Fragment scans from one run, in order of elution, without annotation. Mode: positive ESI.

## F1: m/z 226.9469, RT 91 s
> 108.9845 252
> 109.0765 68
> 110.0763 90
> 112.0976 83
> 121.0756 130
> 121.0906 176
> 122.0596 104
> 122.0815 61
> 123.0912 122
> 138.0520 83
> 139.0583 126
> 144.0815 54
> 158.9648 1000
> 158.9869 68
> 164.1057 68
> 166.1628 72
> 168.1389 68
> 188.1360 79
> 225.1948 112

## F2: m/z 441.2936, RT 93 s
> 110.0699 24
> 157.1099 20
> 158.9655 96
> 162.0511 41
> 175.0343 200
> 177.0167 29
> 185.0988 31
> 192.0613 22
> 197.1005 22
> 204.0605 20
> 210.0453 19
> 224.0680 25
> 226.9498 62
> 227.9530 20
> 236.0335 157
> 237.0305 37
> 247.2091 28
> 249.0681 20
> 268.1431 28
> 269.9150 21
> 282.0742 26
> 286.0669 24
> 293.0900 25
> 301.9953 21
> 305.1004 21
> 308.0563 24
> 309.0847 306
> 309.1351 21
> 310.0890 34
> 315.0898 20
> 315.1554 118
> 316.1602 21
> 372.0632 23
> 377.0705 28
> 438.6588 25
> 441.2964 1000

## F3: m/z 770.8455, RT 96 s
> 158.9635 120
> 175.0345 1000
> 176.0383 86
> 204.0609 377
> 224.0678 214
> 226.9514 427
> 236.0303 191
> 243.0223 81
> 291.0969 86
> 309.0852 221
> 311.0084 634
> 340.0403 92
> 340.0782 109
> 356.1066 99
> 360.0445 99
> 361.0746 206
> 362.9263 145
> 363.9304 79
> 377.0805 135
> 385.0388 115
> 385.1310 97
> 395.0627 196
> 397.0802 81
> 417.1453 97
> 425.0905 102
> 430.9128 89
> 461.1255 92
> 463.1375 84
> 466.1351 81
> 476.0349 81
> 479.1267 145
> 498.9026 165
> 531.0433 89
> 566.9000 145
> 586.1309 92
> 747.0145 92

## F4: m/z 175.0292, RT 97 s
> 101.0007 100
> 102.0458 26
> 103.0515 44
> 104.0479 32
> 107.0500 85
> 110.0332 24
> 110.0824 21
> 114.0892 23
> 115.0533 986
> 116.0607 42
> 117.0694 683
> 118.0645 127
> 119.0711 65
> 123.0901 94
> 124.0933 24
> 128.0638 42
> 130.0629 32
> 130.1147 21
> 133.0689 23
> 133.0867 21
> 134.0955 1000
> 134.1197 32

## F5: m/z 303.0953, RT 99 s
> 99.0252 69
> 99.0548 67
> 100.0761 127
> 105.0672 192
> 107.0479 190
> 119.0343 88
> 120.0373 76
> 127.0489 98
> 128.0699 98
> 129.0229 78
> 131.0490 108
> 132.0989 100
> 136.0605 1000
> 137.0629 547
> 138.0663 84
> 138.0877 118
> 139.0852 84
> 145.0603 198
> 158.1138 90
> 159.0780 73
> 164.1053 69
> 164.9954 108
> 169.1209 71
> 170.0382 82
> 170.0586 76
> 171.1259 80
> 173.0793 80
> 175.0343 139
> 180.0308 71
> 182.0795 82
> 211.0987 127
> 213.0743 96
> 219.1188 73
> 225.0275 69
> 227.1150 76
> 236.0298 96

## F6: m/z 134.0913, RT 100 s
> 104.0475 96
> 115.0527 1000
> 116.0610 133
> 117.0547 117
> 117.0677 200
> 118.0632 267
> 119.0339 275
> 134.0898 83

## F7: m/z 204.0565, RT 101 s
> 97.9672 325
> 98.0592 73
> 101.0770 85
> 103.0525 135
> 107.0483 511
> 108.0486 154
> 109.0749 63
> 117.0568 111
> 118.0657 232
> 120.0430 137
> 120.0783 107
> 121.0650 63
> 126.0370 69
> 127.0537 99
> 128.0611 75
> 129.0452 65
> 130.0635 103
> 131.0482 1000
> 131.0746 85
> 131.9839 63
> 132.0531 216
> 132.0774 85
> 133.0757 164
> 134.0820 162
> 144.0795 234
> 145.0651 95
> 146.0590 91
> 147.0914 402
> 148.0999 260
> 155.0659 85
> 156.0796 77
> 158.0961 69
> 160.0466 77
> 160.0948 75
> 190.0760 93
> 202.0735 133

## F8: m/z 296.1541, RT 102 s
> 119.0339 28
> 136.0611 1000
> 137.0641 45
> 153.0993 24
> 252.1319 156
> 278.1466 59
> 296.1574 615

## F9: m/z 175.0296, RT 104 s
> 95.0307 40
> 95.0576 102
> 97.0253 30
> 97.0618 47
> 97.0752 45
> 97.9881 37
> 101.0016 254
> 103.0519 47
> 104.0473 34
> 105.0407 29
> 107.0471 68
> 109.0788 62
> 110.0611 38
> 110.0824 86
> 115.0532 1000
> 116.0596 60
> 117.0688 780
> 118.0637 98
> 119.0719 98
> 120.0801 42
> 122.0837 67
> 123.0915 146
> 127.0534 49
> 128.0622 276
> 129.0669 101
> 130.0662 92
> 131.0453 63
> 133.0766 54
> 134.0951 710
> 135.9615 33
> 138.0545 35
> 145.0726 33
> 150.0761 42
> 150.1096 31
> 157.0632 30
> 161.0178 34

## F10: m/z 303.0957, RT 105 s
> 95.0586 211
> 98.0945 395
> 99.0535 190
> 100.0741 232
> 102.9299 367
> 105.0690 489
> 109.0746 190
> 110.0708 199
> 115.9781 116
> 120.0796 168
> 120.9407 147
> 122.0690 116
> 124.0744 156
> 128.0778 128
> 128.1065 125
> 130.0682 196
> 130.0851 135
> 133.0277 110
> 134.9540 275
> 136.0612 1000
> 137.0638 352
> 143.0358 116
> 150.0906 119
> 152.9666 135
> 157.9457 156
> 165.0117 119
> 168.0822 141
> 176.9637 183
> 179.0856 141
> 182.0817 138
> 193.0748 131
> 195.0924 138
> 196.0809 128
> 203.0839 147
> 235.0207 144
> 284.0672 162

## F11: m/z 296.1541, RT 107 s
> 98.0588 5
> 103.0197 11
> 105.0671 8
> 112.0855 6
> 115.0538 10
> 120.0790 9
> 122.0203 15
> 124.1119 8
> 125.0243 6
> 127.0398 7
> 136.0611 92
> 141.9695 5
> 143.0539 6
> 148.0407 6
> 153.0993 31
> 160.0615 5
> 163.0840 6
> 166.0490 11
> 180.9444 7
> 191.0860 7
> 207.1120 11
> 220.0868 18
> 221.0943 7
> 230.1384 16
> 232.1213 5
> 233.1225 6
> 234.1212 20
> 236.1179 5
> 251.1365 32
> 252.1321 261
> 253.1363 24
> 258.1286 6
> 276.1412 7
> 278.1475 117
> 279.1530 19
> 296.1582 1000

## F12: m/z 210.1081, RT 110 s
> 95.0596 49
> 103.0528 46
> 105.0688 151
> 106.0731 21
> 114.0901 34
> 115.0535 76
> 117.0565 37
> 120.0798 60
> 121.0747 111
> 122.0825 72
> 123.0902 80
> 128.0617 49
> 129.0697 135
> 131.0469 30
> 132.0799 206
> 133.0639 267
> 133.0858 24
> 135.0901 87
> 136.0988 465
> 137.1023 45
> 146.0963 24
> 150.0911 216
> 151.1224 1000
> 152.1253 121
> 165.1014 29
> 165.1394 50
> 193.1337 133

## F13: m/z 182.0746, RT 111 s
> 97.9680 481
> 99.9337 136
> 101.0024 1000
> 102.9978 243
> 105.9347 153
> 106.0264 119
> 106.0663 332
> 107.0599 157
> 112.0598 183
> 115.0043 128
> 115.0550 272
> 117.0686 583
> 119.0547 170
> 120.0498 145
> 121.0813 213
> 122.0571 179
> 123.0912 226
> 124.0120 132
> 125.9364 123
> 127.9748 208
> 128.9346 196
> 130.9887 192
> 131.9733 128
> 132.0762 123
> 133.0742 192
> 134.0959 732
> 139.0274 119
> 145.9887 140
> 146.0595 162
> 147.0896 136
> 151.1204 123
> 153.1051 251
> 165.0993 294
> 169.0797 123
> 172.9039 145
> 177.9983 123

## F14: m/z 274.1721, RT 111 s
> 96.0813 38
> 97.0747 46
> 97.9673 45
> 98.0588 292
> 99.0546 36
> 99.0656 36
> 103.0528 39
> 107.0469 62
> 116.0696 431
> 117.0724 33
> 118.0643 40
> 118.9421 31
> 123.0544 44
> 126.0542 1000
> 127.0579 84
> 128.0695 47
> 131.0708 35
> 131.1164 241
> 132.0107 36
> 132.0430 32
> 133.0321 48
> 139.0390 32
> 141.1019 157
> 141.1382 34
> 142.1218 97
> 144.0651 200
> 146.0949 40
> 150.0901 38
> 152.1058 67
> 153.0620 35
> 156.0806 44
> 163.0868 32
> 169.1326 61
> 183.1470 56
> 187.1456 54
> 211.1440 74

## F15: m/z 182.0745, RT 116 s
> 95.0585 265
> 97.0393 154
> 97.9673 373
> 100.9333 196
> 101.0012 1000
> 103.0529 235
> 103.9549 119
> 104.0471 135
> 105.0432 177
> 107.0586 392
> 109.0759 196
> 113.9625 192
> 114.0328 173
> 115.0531 750
> 116.0442 131
> 116.0593 142
> 117.0695 423
> 118.9489 138
> 121.0748 219
> 122.0593 146
> 124.0532 150
> 128.0512 138
> 128.9375 123
> 129.0667 123
> 131.0847 123
> 134.0986 169
> 135.0973 119
> 136.0980 165
> 137.0226 112
> 137.1101 146
> 138.9619 150
> 139.0260 150
> 139.0809 123
> 146.0619 142
> 156.0748 112
> 170.0580 150

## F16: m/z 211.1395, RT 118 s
> 95.0589 35
> 121.0753 87
> 122.0823 52
> 123.0901 69
> 135.0912 57
> 136.0988 365
> 137.1023 31
> 151.1224 1000
> 152.1259 86
> 165.1022 31
> 165.1391 31
> 193.1337 156
> 194.1363 22

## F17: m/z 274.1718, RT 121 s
> 95.0584 49
> 97.0738 27
> 98.0585 235
> 99.0550 27
> 100.0373 25
> 100.1112 40
> 103.0538 24
> 105.0692 49
> 110.0224 23
> 110.0593 27
> 114.0911 51
> 116.0697 386
> 125.0697 24
> 126.0542 1000
> 127.0587 67
> 128.0688 32
> 129.0685 38
> 130.0656 30
> 131.1172 380
> 132.0801 40
> 133.0311 24
> 139.0350 24
> 141.1026 101
> 143.0817 40
> 144.0645 156
> 144.0821 56
> 145.0721 26
> 146.0956 30
> 150.0917 33
> 156.0796 94
> 169.1321 32
> 178.0865 23
> 184.0758 29
> 197.1286 34
> 199.0584 40
> 211.1445 73

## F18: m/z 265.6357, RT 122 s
> 97.9672 1000
> 98.0581 379
> 103.0200 336
> 103.0547 72
> 110.0592 111
> 113.9629 115
> 114.9794 76
> 115.0522 83
> 116.0492 98
> 116.0698 251
> 118.0656 138
> 122.0601 110
> 126.0904 85
> 130.0661 100
> 130.0853 145
> 133.0622 83
> 134.9566 96
> 137.0233 149
> 141.0002 303
> 144.0447 108
> 149.0338 73
> 149.0689 85
> 152.0153 164
> 152.0712 134
> 154.0671 77
> 156.0800 152
> 162.0558 103
> 163.1232 240
> 190.0516 123
> 191.0850 190
> 192.0927 244
> 193.0976 98
> 202.0781 85
> 202.0922 85
> 218.1164 73
> 220.0910 167

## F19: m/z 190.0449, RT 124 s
> 100.9312 39
> 103.0538 30
> 105.0678 33
> 106.0646 24
> 107.0482 43
> 116.0488 611
> 117.0520 66
> 130.0648 23
> 135.0915 38
> 144.0441 1000
> 145.0471 55
> 146.0538 24
> 162.0550 381
> 163.0578 46
> 163.0866 26
> 164.0910 21
> 164.1086 30
> 177.1404 23

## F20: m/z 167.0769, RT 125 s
> 95.0588 51
> 103.0528 172
> 106.0514 45
> 107.0587 184
> 108.0666 272
> 109.0704 26
> 111.0537 42
> 119.0589 27
> 120.0799 185
> 121.0750 1000
> 122.0828 257
> 123.0874 36
> 137.0706 30
> 149.0715 84
> 165.1017 64

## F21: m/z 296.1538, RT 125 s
> 98.0586 16
> 103.0525 26
> 104.0524 16
> 105.0690 17
> 107.0489 24
> 112.0053 28
> 115.0515 14
> 119.0715 55
> 120.0798 60
> 130.0499 23
> 136.0609 12
> 140.1113 13
> 153.0999 36
> 156.0811 13
> 166.0459 18
> 170.0959 29
> 184.1104 18
> 191.1139 12
> 192.0933 24
> 203.0865 21
> 220.0876 46
> 230.1180 69
> 234.1201 26
> 235.1098 12
> 237.1212 15
> 237.1571 12
> 248.1286 66
> 249.1312 17
> 251.1387 17
> 252.1320 272
> 253.1368 33
> 256.0742 12
> 268.0956 14
> 278.1482 123
> 279.1477 25
> 296.1579 1000

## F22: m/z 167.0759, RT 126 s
> 95.0592 66
> 103.0526 134
> 105.0440 34
> 106.0511 34
> 107.0592 186
> 108.0669 207
> 111.0536 26
> 119.0587 29
> 120.0802 197
> 121.0753 1000
> 122.0814 235
> 149.0703 76
> 150.0772 23
> 165.1025 56

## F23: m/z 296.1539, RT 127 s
> 98.0580 27
> 103.0528 29
> 104.0544 14
> 105.0349 16
> 105.0700 14
> 107.0475 31
> 112.0043 16
> 115.0545 20
> 118.0650 22
> 119.0723 50
> 120.0794 63
> 122.0231 18
> 129.0734 16
> 130.0629 14
> 131.0480 17
> 136.0602 14
> 153.0987 36
> 170.0969 40
> 179.1167 14
> 191.0858 16
> 192.0928 25
> 202.1214 14
> 203.0849 22
> 220.0879 81
> 230.1170 58
> 230.1371 17
> 231.1178 16
> 234.1235 24
> 248.1280 72
> 249.1261 14
> 251.1360 39
> 252.1322 198
> 253.1357 37
> 278.1477 118
> 279.1461 14
> 296.1578 1000

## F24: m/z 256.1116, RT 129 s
> 95.0590 1000
> 95.0729 164
> 98.0590 285
> 100.9357 131
> 102.9279 164
> 103.0536 235
> 105.0682 164
> 107.0494 148
> 119.0328 134
> 119.0682 154
> 121.0752 325
> 124.0824 154
> 125.0248 168
> 126.0548 201
> 134.0264 416
> 134.9554 678
> 135.0420 225
> 136.9320 138
> 138.0559 144
> 146.0713 148
> 147.0952 188
> 149.0696 305
> 149.1141 161
> 156.1016 134
> 162.1019 235
> 163.0869 168
> 164.1081 148
> 170.0548 185
> 173.1034 198
> 175.0046 141
> 176.0836 164
> 180.0782 134
> 208.0914 131
> 212.1530 144
> 238.1065 302
> 256.1149 661

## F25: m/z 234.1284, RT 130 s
> 95.0582 43
> 95.0840 52
> 96.0436 49
> 97.0633 99
> 98.0224 1000
> 99.0262 53
> 99.0786 465
> 100.0249 51
> 101.0942 66
> 107.0491 39
> 109.0637 927
> 110.0647 75
> 110.0952 246
> 113.0384 64
> 115.0566 40
> 116.0343 105
> 119.0716 38
> 120.0796 68
> 126.0911 108
> 127.0759 107
> 130.0844 41
> 132.0431 49
> 138.0903 825
> 139.0942 64
> 140.0485 43
> 141.0333 52
> 146.0599 56
> 156.0996 62
> 168.0443 93
> 170.1192 43
> 180.1024 57
> 198.1122 340
> 199.1150 39
> 202.0798 52
> 216.1231 138
> 220.0876 44

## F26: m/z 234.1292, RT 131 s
> 95.0473 38
> 95.0716 85
> 96.0432 56
> 97.0633 68
> 98.0224 900
> 99.0021 35
> 99.0255 62
> 99.0794 216
> 103.0526 34
> 105.0428 33
> 108.0795 35
> 109.0637 1000
> 110.0632 61
> 110.0959 85
> 113.0379 95
> 116.0344 85
> 117.0898 50
> 120.0792 75
> 126.0908 68
> 127.0748 144
> 138.0909 816
> 139.0947 83
> 140.0516 39
> 141.0325 55
> 156.1015 96
> 157.1059 35
> 168.0451 39
> 170.1179 43
> 172.1120 33
> 180.1012 42
> 191.0854 48
> 192.0919 36
> 198.1125 216
> 199.1168 62
> 202.0764 43
> 216.1228 162

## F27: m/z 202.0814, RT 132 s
> 95.0479 75
> 97.9672 60
> 103.0531 133
> 105.0666 76
> 106.9909 69
> 108.0816 67
> 109.0633 82
> 115.0533 359
> 116.0497 126
> 117.0562 1000
> 118.0633 932
> 119.0649 96
> 120.0788 85
> 128.0615 668
> 129.0687 800
> 130.0651 444
> 131.0675 87
> 132.0438 76
> 132.0816 218
> 132.0994 80
> 135.0926 68
> 142.0662 111
> 143.0731 561
> 144.0751 80
> 145.0640 143
> 146.0584 404
> 154.0645 107
> 155.0595 302
> 156.0807 680
> 156.1032 57
> 157.0876 205
> 160.0742 55
> 184.0753 83
> 189.0720 92
> 190.0782 118
> 202.0782 165

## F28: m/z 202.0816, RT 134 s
> 97.9667 32
> 103.0525 64
> 104.0468 32
> 105.0430 30
> 105.0685 74
> 115.0537 207
> 116.0493 38
> 116.9740 31
> 117.0564 1000
> 117.9333 28
> 118.0638 686
> 119.0670 123
> 127.0536 124
> 128.0611 413
> 129.0690 720
> 130.0647 575
> 131.0689 51
> 132.0422 79
> 132.0799 170
> 133.0504 28
> 141.0567 50
> 142.0643 98
> 143.0723 379
> 144.0787 31
> 145.0647 28
> 146.0598 278
> 154.0652 160
> 155.0600 198
> 156.0798 694
> 157.0874 202
> 158.0601 29
> 158.0954 109
> 160.0759 31
> 184.0760 73
> 190.0770 59
> 202.0778 55

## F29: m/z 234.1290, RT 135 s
> 95.0836 55
> 96.0439 41
> 97.0631 48
> 98.0224 766
> 98.0947 22
> 99.0256 24
> 99.0794 240
> 100.0385 29
> 101.0939 30
> 108.0798 29
> 109.0634 1000
> 110.0606 72
> 110.0950 159
> 113.0364 33
> 116.0334 61
> 117.0908 93
> 120.0799 54
> 127.0747 117
> 130.0870 20
> 138.0908 797
> 139.0934 94
> 141.0333 45
> 144.0804 26
> 146.0616 29
> 156.1006 114
> 157.0760 20
> 168.0452 29
> 170.1177 31
> 180.1010 27
> 192.0928 27
> 198.1125 187
> 199.1160 46
> 202.0764 22
> 216.1238 106
> 217.1291 42
> 220.0891 24

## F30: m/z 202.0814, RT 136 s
> 103.0525 51
> 104.0487 32
> 105.0683 25
> 115.0534 214
> 116.0594 25
> 117.0563 1000
> 118.0637 753
> 119.0676 74
> 127.0543 59
> 128.0610 354
> 129.0688 600
> 130.0646 385
> 131.0682 36
> 132.0430 52
> 132.0803 166
> 133.0817 27
> 141.0577 37
> 142.0645 118
> 143.0725 346
> 144.0763 36
> 146.0593 218
> 147.0632 24
> 154.0642 114
> 155.0623 69
> 156.0800 719
> 157.0866 183
> 158.0962 102
> 159.0987 25
> 166.0651 28
> 184.0756 84
> 202.0837 41

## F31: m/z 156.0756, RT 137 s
> 95.0659 35
> 96.0674 42
> 97.0747 42
> 97.9676 42
> 98.0254 46
> 99.0905 38
> 100.9419 39
> 103.0540 266
> 104.0478 67
> 105.0430 61
> 106.9921 72
> 110.0229 43
> 110.0939 52
> 113.9656 34
> 114.0438 53
> 115.0536 417
> 116.0593 168
> 116.9760 109
> 117.0563 559
> 118.0609 62
> 118.9462 50
> 123.0911 137
> 126.0432 45
> 127.0529 227
> 128.0608 1000
> 129.0490 57
> 129.0681 410
> 130.0650 488
> 131.0649 60
> 131.0874 41
> 141.0567 124
> 142.0645 121
> 143.0719 653
> 144.0784 75
> 147.0927 38
> 154.0640 346

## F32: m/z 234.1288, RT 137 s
> 95.0481 52
> 97.0637 53
> 98.0223 935
> 99.0790 320
> 100.0373 62
> 101.0947 66
> 103.0524 55
> 109.0639 1000
> 110.0644 64
> 110.0958 130
> 113.0380 85
> 115.0520 41
> 116.0324 45
> 117.0902 91
> 126.0892 100
> 127.0747 201
> 130.0660 41
> 131.0486 53
> 132.0440 92
> 132.0812 41
> 138.0908 800
> 139.0937 48
> 140.0480 40
> 141.0319 119
> 144.0798 55
> 145.0721 37
> 146.0607 40
> 156.0996 140
> 168.0440 35
> 170.1182 40
> 180.1027 44
> 191.0866 55
> 198.1118 174
> 203.0889 44
> 216.1236 157
> 220.0871 47

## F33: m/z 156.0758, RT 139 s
> 95.0468 28
> 96.0434 22
> 96.0687 28
> 101.0363 64
> 102.0456 56
> 103.0524 134
> 104.0477 39
> 105.0446 23
> 109.0460 24
> 110.0331 33
> 110.0459 28
> 110.0971 28
> 113.9627 23
> 115.0526 192
> 116.0603 56
> 117.0564 610
> 118.0605 54
> 120.9596 28
> 123.0896 32
> 125.0468 57
> 126.0435 71
> 127.0529 349
> 128.0609 1000
> 129.0429 48
> 129.0673 452
> 130.0642 434
> 131.0669 32
> 131.0868 35
> 135.0361 28
> 140.0483 37
> 141.0581 87
> 142.0650 133
> 143.0721 635
> 144.0758 57
> 145.0789 26
> 154.0651 354

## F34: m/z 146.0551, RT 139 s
> 95.0488 85
> 101.9983 34
> 102.0331 51
> 102.0448 117
> 102.9707 30
> 103.0522 762
> 103.0768 42
> 104.0560 61
> 105.0452 72
> 106.0640 299
> 109.0736 30
> 112.9540 43
> 114.0363 45
> 115.0535 134
> 116.0083 32
> 116.0573 96
> 117.0570 599
> 118.0638 306
> 119.0800 40
> 119.9412 35
> 120.9012 30
> 121.0746 37
> 122.0065 38
> 122.0829 24
> 126.0445 48
> 127.0537 61
> 128.0476 94
> 128.0638 93
> 130.0641 1000
> 130.9627 46
> 131.0724 573
> 132.0732 40
> 135.0895 35
> 142.0652 90
> 143.0716 168
> 144.0798 80

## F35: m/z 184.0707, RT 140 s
> 95.9709 106
> 97.9668 1000
> 98.0988 70
> 100.9307 343
> 103.0034 97
> 103.0533 404
> 108.9958 68
> 109.0755 74
> 115.0517 427
> 116.0490 93
> 117.0568 228
> 117.9337 99
> 118.0595 89
> 120.0812 233
> 123.9927 70
> 127.0556 159
> 128.0605 539
> 128.9380 112
> 129.0686 545
> 129.9338 76
> 130.0694 197
> 133.0732 78
> 134.0800 133
> 134.9745 68
> 137.0701 87
> 139.0577 114
> 140.0496 161
> 142.0638 264
> 144.0780 114
> 147.0875 78
> 153.1026 102
> 154.0671 175
> 155.0634 135
> 156.0802 319
> 157.0822 85
> 166.0641 311

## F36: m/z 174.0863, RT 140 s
> 97.0843 90
> 101.0016 152
> 103.0520 299
> 105.0431 94
> 105.0671 83
> 111.9839 391
> 113.9452 71
> 115.0546 168
> 116.0542 97
> 116.9755 90
> 117.0564 933
> 118.0618 147
> 119.0285 67
> 124.9660 80
> 128.0604 821
> 128.1042 74
> 129.0671 308
> 130.0644 961
> 131.0719 218
> 132.0454 370
> 132.0802 1000
> 132.9497 106
> 133.0839 78
> 135.9280 67
> 142.0486 67
> 143.0736 74
> 144.0832 71
> 146.0606 126
> 146.0975 76
> 148.1137 97
> 153.9949 281
> 156.0779 168
> 158.0838 168
> 160.0584 106
> 167.0474 71
> 171.0918 87

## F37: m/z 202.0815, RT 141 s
> 103.0529 51
> 115.0533 177
> 116.0585 36
> 117.0564 1000
> 118.0639 678
> 119.0676 56
> 127.0538 37
> 128.0610 382
> 129.0690 590
> 130.0648 395
> 131.0690 42
> 132.0436 44
> 132.0800 151
> 141.0576 21
> 142.0643 118
> 143.0724 332
> 144.0761 33
> 146.0596 225
> 147.0623 31
> 154.0648 100
> 155.0625 63
> 156.0804 591
> 157.0864 149
> 158.0960 97
> 184.0756 76

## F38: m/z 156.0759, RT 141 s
> 95.0588 20
> 100.9413 38
> 101.0375 41
> 102.0449 40
> 103.0530 138
> 105.0491 42
> 106.0749 23
> 113.9629 23
> 114.0471 30
> 115.0536 252
> 116.0470 21
> 116.0610 75
> 116.9758 68
> 117.0567 686
> 118.0607 87
> 123.0906 22
> 126.0469 65
> 127.0541 139
> 128.0612 1000
> 128.9476 29
> 129.0446 49
> 129.0684 584
> 130.0128 22
> 130.0646 427
> 131.0707 29
> 132.0431 36
> 135.0273 23
> 140.0494 39
> 141.0560 56
> 142.0654 102
> 143.0724 779
> 144.0768 128
> 152.0598 34
> 154.0647 267

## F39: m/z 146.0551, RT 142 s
> 95.0245 39
> 95.0473 37
> 102.0524 79
> 102.9666 42
> 103.0523 710
> 104.0560 104
> 105.0429 178
> 105.0698 34
> 106.0642 277
> 107.0485 42
> 111.0098 58
> 115.0526 240
> 116.0616 79
> 116.9653 37
> 117.0562 1000
> 118.0147 36
> 118.0639 524
> 119.0689 61
> 119.0884 50
> 121.0719 40
> 121.0915 36
> 124.9909 36
> 126.0454 50
> 127.0570 32
> 128.0489 129
> 128.0612 189
> 129.0647 57
> 130.0642 696
> 130.9195 44
> 131.0477 186
> 131.0704 480
> 132.0752 95
> 134.9180 34
> 143.0713 201
> 144.0426 45
> 144.0783 66

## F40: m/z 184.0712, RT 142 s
> 96.0448 89
> 97.0730 106
> 97.9675 1000
> 100.9305 207
> 101.0012 93
> 103.0052 77
> 103.0535 203
> 108.0785 97
> 110.0708 87
> 113.9622 300
> 115.0534 567
> 116.0488 106
> 117.0573 87
> 118.9402 263
> 120.0798 329
> 121.0797 170
> 126.9681 75
> 127.0534 139
> 127.9835 72
> 128.0616 824
> 128.9366 222
> 129.0682 683
> 130.0625 108
> 134.0683 72
> 135.0889 68
> 139.0544 172
> 141.0558 199
> 142.0636 184
> 151.0848 110
> 154.0653 404
> 155.0679 199
> 156.0804 408
> 157.0673 141
> 166.0646 188
> 167.0714 118
> 170.0591 124

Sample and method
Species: Photorhabdus or Xenorhabdus
MS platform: impact
Preparation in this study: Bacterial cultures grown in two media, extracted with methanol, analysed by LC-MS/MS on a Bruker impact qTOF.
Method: Bruker impact qTOF LC-MS/MS
Material: bacterial culture extract
Extract: methanol
Project: PhotoXeno Thai screen
Tags: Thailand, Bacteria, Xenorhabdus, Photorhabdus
